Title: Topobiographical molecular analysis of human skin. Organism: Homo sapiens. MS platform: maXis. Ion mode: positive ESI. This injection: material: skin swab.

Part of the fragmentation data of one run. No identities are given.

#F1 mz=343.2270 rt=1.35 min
• 105.0337|4467
• 129.1028|483
• 156.0718|463
• 163.0759|8691
• 164.0747|1770
• 173.0931|442
• 183.0984|9999
• 184.1003|1489
• 185.0976|503
• 298.0776|483

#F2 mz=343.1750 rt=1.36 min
• 105.0334|3015
• 106.0374|384
• 136.0727|447
• 142.0775|323
• 143.1056|323
• 163.0753|9901
• 164.0789|1228
• 183.0989|9999
• 184.1016|1799
• 223.0444|310

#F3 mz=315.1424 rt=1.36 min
• 105.0339|1315
• 138.0560|320
• 149.0598|9999
• 149.0896|298
• 150.0636|1437
• 151.0676|530
• 157.0835|508
• 227.0504|331
• 266.0913|298
• 283.1643|298

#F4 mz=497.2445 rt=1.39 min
• 167.0721|625
• 336.2072|682
• 337.1033|9999
• 338.1069|2898
• 339.1083|625
• 354.0996|852
• 436.9572|682
• 455.2965|682
• 494.5643|710
• 495.1747|1108

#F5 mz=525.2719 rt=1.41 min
• 203.2178|612
• 247.9372|665
• 301.0959|691
• 312.1711|638
• 337.1009|1568
• 338.1058|691
• 365.1353|9999
• 366.1471|1888
• 369.0484|638
• 412.0761|638

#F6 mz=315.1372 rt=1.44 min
• 105.0333|2491
• 120.0791|296
• 149.0598|9999
• 150.0631|1615
• 162.0778|273
• 206.9909|296
• 220.1054|284
• 249.1229|296
• 303.1523|330
• 315.1396|307

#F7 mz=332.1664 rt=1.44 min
• 105.0340|2490
• 149.0596|9999
• 150.0634|1719
• 151.0630|425
• 173.1009|463
• 183.0205|482
• 226.0567|463
• 266.0880|482
• 281.1637|444
• 286.1736|482

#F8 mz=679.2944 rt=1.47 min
• 229.1133|704
• 241.1094|607
• 337.1042|5751
• 338.1081|1068
• 339.1101|850
• 365.1365|9999
• 366.1357|2766
• 390.2696|607
• 519.2696|631
• 523.7012|728

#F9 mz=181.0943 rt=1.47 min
• 123.0462|7197
• 124.0219|5600
• 132.0462|5000
• 141.9594|7596
• 155.9799|6002
• 158.0504|5199
• 163.9411|5398
• 165.0876|5600
• 168.0372|5199
• 171.0863|9999

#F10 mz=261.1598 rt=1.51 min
• 115.0731|485
• 130.0494|2423
• 132.1022|9999
• 133.1048|646
• 144.0825|700
• 198.1115|3930
• 199.1215|521
• 243.1422|646
• 244.1173|3340
• 245.1140|1185

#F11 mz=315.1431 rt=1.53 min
• 105.0331|3527
• 145.0987|639
• 149.0594|9999
• 150.0636|1694
• 155.9999|639
• 186.0077|722
• 239.1530|666
• 269.0805|695
• 305.7023|695
• 313.1627|722

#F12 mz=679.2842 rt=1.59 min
• 193.2081|557
• 237.9614|668
• 328.1443|535
• 337.1036|5546
• 338.1111|1269
• 365.1347|9999
• 366.1406|2472
• 367.1306|668
• 461.6616|535
• 512.4506|623

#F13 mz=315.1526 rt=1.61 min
• 105.0334|2719
• 141.0857|420
• 145.0196|440
• 149.0595|9999
• 150.0624|1040
• 151.0773|440
• 171.1471|500
• 199.1791|420
• 228.9990|420
• 229.0351|460

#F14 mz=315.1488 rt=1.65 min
• 105.0323|3493
• 106.0329|422
• 107.0859|402
• 149.0600|9999
• 150.0627|1265
• 157.0843|462
• 265.1029|442
• 275.1581|402
• 299.2528|422
• 313.1989|482

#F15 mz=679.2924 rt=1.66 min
• 163.0804|505
• 337.1071|5776
• 338.1123|1859
• 365.1364|9999
• 366.1385|2666
• 367.1366|970
• 368.1379|788
• 443.2014|485
• 527.5123|505
• 676.3093|666

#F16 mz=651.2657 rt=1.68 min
• 154.0688|817
• 163.0793|784
• 181.0889|751
• 281.1938|850
• 337.1035|9999
• 338.1087|2680
• 342.9787|784
• 365.1325|1797
• 507.1487|784
• 649.3099|915

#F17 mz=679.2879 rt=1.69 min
• 163.0818|641
• 337.1034|3896
• 338.1103|2307
• 365.1374|9999
• 366.1369|3742
• 367.1473|666
• 449.8148|641
• 477.0612|666
• 535.0838|692
• 537.6165|692

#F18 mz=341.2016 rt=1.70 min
• 105.0335|4951
• 110.0785|725
• 156.0753|1025
• 163.0158|625
• 163.0757|9999
• 164.0801|1350
• 182.0897|600
• 183.1005|1200
• 263.1028|625
• 339.2511|750

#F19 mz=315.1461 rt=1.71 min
• 105.0332|4128
• 119.0485|702
• 149.0604|9999
• 150.0602|1039
• 169.0518|759
• 187.1049|618
• 245.0060|787
• 269.1196|618
• 283.1410|646
• 299.0844|1236

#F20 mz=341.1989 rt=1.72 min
• 105.0334|4045
• 110.0694|1366
• 156.0748|2578
• 163.0756|9999
• 164.0801|1855
• 183.0963|1263
• 249.1504|696
• 312.1923|644
• 331.2021|644
• 339.1077|1649

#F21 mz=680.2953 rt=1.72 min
• 256.1443|1007
• 260.1312|903
• 293.0562|798
• 337.1053|7397
• 338.1059|1805
• 365.1363|9999
• 366.1391|3784
• 367.1463|1423
• 391.0361|764
• 601.5157|868

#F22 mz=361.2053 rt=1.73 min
• 105.0338|6230
• 115.9536|641
• 163.0750|9999
• 164.0779|1952
• 195.1004|641
• 214.0764|695
• 229.0773|668
• 269.0935|722
• 277.0878|749
• 330.0091|695

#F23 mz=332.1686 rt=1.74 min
• 105.0323|1106
• 111.0407|417
• 129.0295|384
• 149.0601|9999
• 150.0633|1074
• 162.1260|337
• 175.1055|369
• 295.1920|352
• 315.1238|1522
• 315.1838|417

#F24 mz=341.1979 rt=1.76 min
• 105.0345|6728
• 105.0749|902
• 116.0649|940
• 156.0760|2707
• 163.0755|9999
• 164.0803|1504
• 191.1327|977
• 209.0846|902
• 300.9753|902
• 320.2076|902

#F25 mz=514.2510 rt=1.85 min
• 148.0603|3939
• 149.0632|2544
• 183.1127|5696
• 217.0834|2544
• 235.0911|7877
• 282.1227|3515
• 440.6874|3696
• 505.2104|9999
• 505.7156|3574
• 506.2126|4182

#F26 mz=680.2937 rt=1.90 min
• 295.1205|540
• 337.1037|5302
• 337.1595|554
• 338.1076|1510
• 339.1092|526
• 341.1803|499
• 365.1348|9999
• 366.1382|2189
• 367.1393|623
• 678.2857|637

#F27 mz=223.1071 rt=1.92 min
• 97.0999|6408
• 105.0366|6151
• 107.0509|6920
• 111.0750|8711
• 139.0695|6151
• 147.1107|7431
• 158.9642|6408
• 168.1147|6151
• 206.0937|7177
• 207.1405|9999

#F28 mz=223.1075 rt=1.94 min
• 106.8659|6319
• 123.0805|6319
• 141.9577|6581
• 146.0631|6056
• 161.0946|6581
• 161.9892|6581
• 165.0939|6056
• 205.0858|9999
• 207.0539|7897
• 207.0980|6319

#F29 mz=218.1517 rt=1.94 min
• 105.0332|736
• 127.0758|798
• 133.0742|798
• 155.1071|1380
• 167.1056|1166
• 172.1396|859
• 183.0999|9999
• 184.1033|1841
• 201.1147|798
• 216.0943|1257

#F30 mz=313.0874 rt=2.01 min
• 105.0342|4475
• 140.0443|730
• 149.0599|9999
• 156.0823|920
• 173.1376|698
• 211.1712|730
• 284.1188|793
• 284.9942|666
• 310.1754|825
• 311.1140|698

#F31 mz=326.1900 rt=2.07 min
• 110.0698|1564
• 153.0979|1193
• 209.0902|1152
• 251.0894|1605
• 257.0711|1111
• 280.1649|9999
• 281.1706|2757
• 285.2791|1193
• 286.2846|1235
• 309.1676|1235

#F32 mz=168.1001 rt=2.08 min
• 111.0076|1376
• 112.0438|931
• 117.0905|3056
• 125.0597|1214
• 126.0311|890
• 131.1094|2488
• 139.0741|1214
• 141.0547|1640
• 149.1181|9999
• 150.1222|1902

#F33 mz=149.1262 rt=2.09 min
• 105.0319|9999
• 106.0346|2323
• 109.0994|2323
• 117.0897|4241
• 119.0833|2323
• 124.0308|2221
• 128.0286|2121
• 131.1066|2121
• 132.0417|2625
• 133.0650|2221

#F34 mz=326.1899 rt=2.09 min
• 93.0443|1245
• 110.0711|2489
• 153.1299|1525
• 251.1015|1807
• 257.0744|1245
• 280.1647|9999
• 281.1711|2369
• 282.1796|4335
• 285.2845|1245
• 286.2870|1245

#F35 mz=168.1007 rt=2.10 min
• 109.0653|734
• 112.0472|948
• 117.0920|1717
• 131.1061|2022
• 132.0634|715
• 141.0526|787
• 141.0660|751
• 149.1169|9999
• 150.1208|734
• 151.0725|877

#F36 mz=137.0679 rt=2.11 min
• 92.1068|4118
• 97.0627|4708
• 111.0792|5099
• 112.0457|6276
• 121.0505|4903
• 122.0363|9999
• 129.0182|4509
• 133.0604|4509
• 135.1142|4708

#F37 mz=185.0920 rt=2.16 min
• 110.0366|1145
• 111.0442|992
• 121.1010|657
• 125.0583|3161
• 139.0398|1343
• 153.0547|9999
• 154.0612|6596
• 155.0665|931
• 170.0562|931
• 183.0958|763

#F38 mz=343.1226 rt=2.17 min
• 105.0331|4724
• 106.0367|1120
• 120.0798|1011
• 139.0391|769
• 153.0554|923
• 163.0762|9999
• 164.0770|857
• 181.0491|1560
• 185.0807|1933
• 292.6971|1142

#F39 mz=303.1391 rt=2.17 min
• 122.0354|1100
• 136.9649|939
• 137.0596|9999
• 138.0601|1521
• 143.1181|2265
• 151.0378|1327
• 171.1188|1133
• 238.0597|1068
• 268.0639|1036
• 269.0675|906

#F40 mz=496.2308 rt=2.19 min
• 125.0589|929
• 153.0541|1927
• 154.0632|862
• 170.0574|1157
• 185.0800|9999
• 186.0844|1837
• 241.1403|1451
• 347.1351|1520
• 439.2545|771
• 493.1747|929

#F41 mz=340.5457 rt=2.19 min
• 105.0332|3369
• 120.0815|731
• 163.0749|9999
• 239.1406|992
• 288.0569|783
• 325.8513|940
• 328.8433|783
• 335.1872|731
• 338.1083|3498
• 338.2126|1175

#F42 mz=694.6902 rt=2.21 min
• 110.0723|6921
• 185.0821|9617
• 216.1088|6343
• 297.1495|6151
• 509.2416|6921
• 518.2234|9038
• 544.9066|7112
• 662.2969|7690
• 664.3499|7112
• 688.8188|9999

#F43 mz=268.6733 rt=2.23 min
• 91.0527|1168
• 120.0810|9999
• 129.1022|2944
• 151.0798|1168
• 232.1451|1915
• 233.1095|1589
• 246.1542|1168
• 259.0657|2336
• 267.1251|2617
• 267.1549|3784

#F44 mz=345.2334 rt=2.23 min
• 105.0334|2607
• 110.0351|1422
• 125.0596|1337
• 153.0531|2522
• 163.0758|5668
• 164.0811|2047
• 185.0805|9999
• 187.1086|1551
• 214.1198|5751
• 246.1442|5019

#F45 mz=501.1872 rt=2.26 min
• 127.0877|2550
• 146.0223|2856
• 173.0618|2754
• 187.0859|2856
• 227.0935|3164
• 386.1916|2652
• 426.2342|2652
• 433.1378|2856
• 498.1498|9999
• 498.6516|4488

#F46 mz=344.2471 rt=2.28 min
• 105.0342|3413
• 133.0862|3769
• 163.0756|9584
• 177.1130|3134
• 215.1044|1567
• 221.1369|1210
• 247.1259|1310
• 283.1755|1627
• 327.2013|9999
• 328.2126|1290

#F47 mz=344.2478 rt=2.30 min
• 105.0341|3769
• 120.0791|856
• 133.0846|1755
• 163.0750|9999
• 164.0768|1113
• 177.1126|1542
• 239.1458|664
• 282.0547|685
• 327.2034|2248
• 328.2060|1135

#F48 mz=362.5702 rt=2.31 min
• 105.0330|3254
• 120.0852|741
• 129.1020|1084
• 143.1139|926
• 163.0755|9999
• 164.0767|1111
• 205.1016|793
• 243.1330|1243
• 343.1521|1614
• 360.2192|767

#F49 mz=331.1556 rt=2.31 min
• 105.0334|1877
• 107.0496|862
• 136.0761|7970
• 149.0598|9999
• 173.1277|919
• 228.1565|881
• 230.1478|843
• 329.1193|747
• 329.1483|1342
• 329.2234|747

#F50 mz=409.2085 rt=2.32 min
• 120.0870|9999
• 129.0656|4706
• 211.1425|4706
• 213.0856|4904
• 216.9605|5098
• 233.1430|5882
• 239.1561|4706
• 290.0991|4904
• 333.1810|5296
• 337.1999|5882

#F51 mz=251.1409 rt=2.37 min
• 151.0799|5184
• 173.0828|4815
• 189.0903|4258
• 190.0567|4630
• 210.0806|5741
• 221.0417|4630
• 223.0803|4258
• 230.1290|4258
• 233.1187|4815
• 249.1066|9999

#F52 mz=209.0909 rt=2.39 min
• 95.0853|7598
• 119.0871|4231
• 123.0787|5961
• 135.1166|3942
• 149.0597|8941
• 149.0929|9999
• 161.1334|4038
• 167.1072|4710
• 189.1270|7497
• 207.1346|5289

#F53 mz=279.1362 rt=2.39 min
• 103.0534|3187
• 120.0811|9999
• 121.0245|2138
• 122.0899|1222
• 124.0841|1179
• 127.1146|1222
• 137.0964|1790
• 188.0691|1266
• 241.0151|1222
• 277.1045|1528

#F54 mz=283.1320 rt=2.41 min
• 105.0708|1553
• 109.0973|1515
• 111.0793|1553
• 196.0713|1326
• 211.0969|1364
• 249.1493|1478
• 263.1461|1629
• 265.1415|1553
• 281.0976|1553
• 281.1355|9999

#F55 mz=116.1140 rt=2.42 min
• 100.0770|4524
• 113.9667|9999

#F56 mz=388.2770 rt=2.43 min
• 133.0862|3069
• 177.1119|2859
• 209.1513|918
• 221.1398|1357
• 244.0825|468
• 265.1657|660
• 283.1712|650
• 327.1971|812
• 371.2278|9999
• 372.2296|1559

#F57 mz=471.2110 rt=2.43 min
• 105.0585|6194
• 110.0720|9999
• 243.0877|8575
• 283.1533|7861
• 290.0887|6670
• 327.0681|6670
• 349.1073|7861
• 417.9535|6432
• 436.1720|6194
• 468.2211|6909

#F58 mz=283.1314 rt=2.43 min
• 141.0947|3332
• 168.0527|3452
• 171.9831|3214
• 172.1031|3332
• 209.1145|5476
• 240.1379|3452
• 243.2288|4760
• 265.1386|9999
• 267.1107|4641
• 281.1376|8688

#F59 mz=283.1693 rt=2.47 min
• 171.1132|3112
• 173.0642|4073
• 218.0746|3260
• 227.0703|3407
• 242.0778|3704
• 247.1305|2371
• 251.0835|8147
• 252.0870|4221
• 265.1393|9999
• 281.1355|7778

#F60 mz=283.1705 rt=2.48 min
• 91.0526|1336
• 98.9780|1579
• 123.0804|1944
• 196.0735|1134
• 242.0751|1498
• 247.1278|1741
• 251.0847|5872
• 261.2321|1822
• 265.1411|3726
• 281.1351|9999
